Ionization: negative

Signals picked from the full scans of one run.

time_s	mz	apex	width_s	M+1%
1062	696.548	8.1e0	9	-
1063	724.865	2.3e1	7	-
1063	129.976	1.7e1	7	-
1063	114.936	1.2e1	9	-
1065	740.842	1.9e1	5	-
1065	756.826	1.5e1	6	-
1065	789.218	1.4e1	10	-
1072	478.717	1.9e1	5	-
1072	717.558	1.4e1	6	-
1073	309.862	1.9e1	9	-
1074	731.557	2.5e1	6	-
1074	543.699	2.0e1	10	-
1074	122.969	1.8e1	17	-
1074	710.549	1.8e1	7	-
1075	605.629	2.4e1	11	-
1075	305.860	2.3e1	10	-
1075	771.567	1.8e1	11	-
1076	500.773	1.8e1	15	-
1076	408.721	1.7e1	7	-
1077	847.495	1.7e1	6	-
1077	187.889	1.4e1	8	-
1078	174.876	2.5e1	8	-
1078	350.857	2.5e1	8	-
1078	512.724	1.9e1	9	-
1079	529.688	2.6e1	4	-
1079	388.793	2.4e1	11	-
1080	831.485	2.1e1	12	-
1081	756.531	2.3e1	7	-
1081	184.888	2.1e1	13	-
1081	188.885	2.1e1	14	-
1081	722.543	2.0e1	11	-
1081	233.820	1.9e1	9	-
1081	192.888	1.7e1	16	-
1081	580.602	1.6e1	6	-
1081	218.821	1.4e1	11	-
1082	235.924	2.5e1	8	-
1082	145.900	2.5e1	23	-
1082	148.903	2.2e1	17	-
1082	405.713	2.1e1	13	-
1083	728.540	2.4e1	7	-
1083	186.887	2.2e1	11	-
1083	377.746	2.0e1	19	-
1083	706.511	1.9e1	7	-
1083	212.830	1.9e1	7	-
1085	670.566	2.5e1	10	-
1085	666.522	2.0e1	6	-
1086	423.744	2.1e1	9	-
1086	439.679	1.6e1	6	-
1086	752.489	1.4e1	10	-
1087	217.829	2.5e1	6	-
1087	591.571	2.2e1	4	-
1087	403.702	1.4e1	7	-
1087	827.431	1.3e1	6	-
1088	259.824	2.2e1	10	-
1088	246.859	1.4e1	8	-
1089	219.830	2.3e1	9	-
1089	672.545	1.5e1	7	-
1089	354.718	1.3e1	9	-
1090	444.677	2.0e1	12	-
1090	404.706	1.9e1	9	-
1090	563.639	1.6e1	6	-
1090	247.805	1.6e1	8	-
1090	322.761	1.3e1	11	-
1091	515.589	1.6e1	10	-
1091	666.509	1.4e1	8	-
1092	453.687	2.3e1	7	-
1092	392.833	1.9e1	6	-
1092	187.888	1.5e1	8	-
1093	446.670	2.2e1	6	-
1093	355.714	1.5e1	15	-
1094	299.784	2.4e1	13	-
1094	247.812	1.3e1	18	-
1095	535.722	1.2e1	7	-
1095	750.474	1.2e1	7	-
1096	509.624	1.3e1	9	-
1096	599.555	1.3e1	8	-
1097	356.717	1.5e1	20	-
1099	142.894	1.7e1	7	-
1099	240.867	1.1e1	13	-
1099	717.527	8.1e0	8	-
1100	669.601	7.7e0	4	-
1101	363.726	2.6e1	7	-
1101	452.680	2.0e1	9	-
1102	247.943	2.3e1	8	-
1102	449.757	1.4e1	5	-
1102	391.842	1.2e1	8	-
1103	298.793	2.2e1	12	-
1104	142.897	1.7e1	8	-
1104	394.821	1.7e1	7	-
1105	420.750	2.0e1	10	-
1106	359.710	1.8e1	7	-
1106	218.827	1.5e1	11	-
1106	261.821	7.1e0	4	-
1107	143.899	2.4e1	24	-
1107	518.607	9.1e0	14	-
1107	521.653	7.1e0	9	-
1108	310.785	2.6e1	5	-
1108	362.714	1.9e1	6	-
1108	392.822	1.8e1	10	-
1108	215.823	1.8e1	10	-
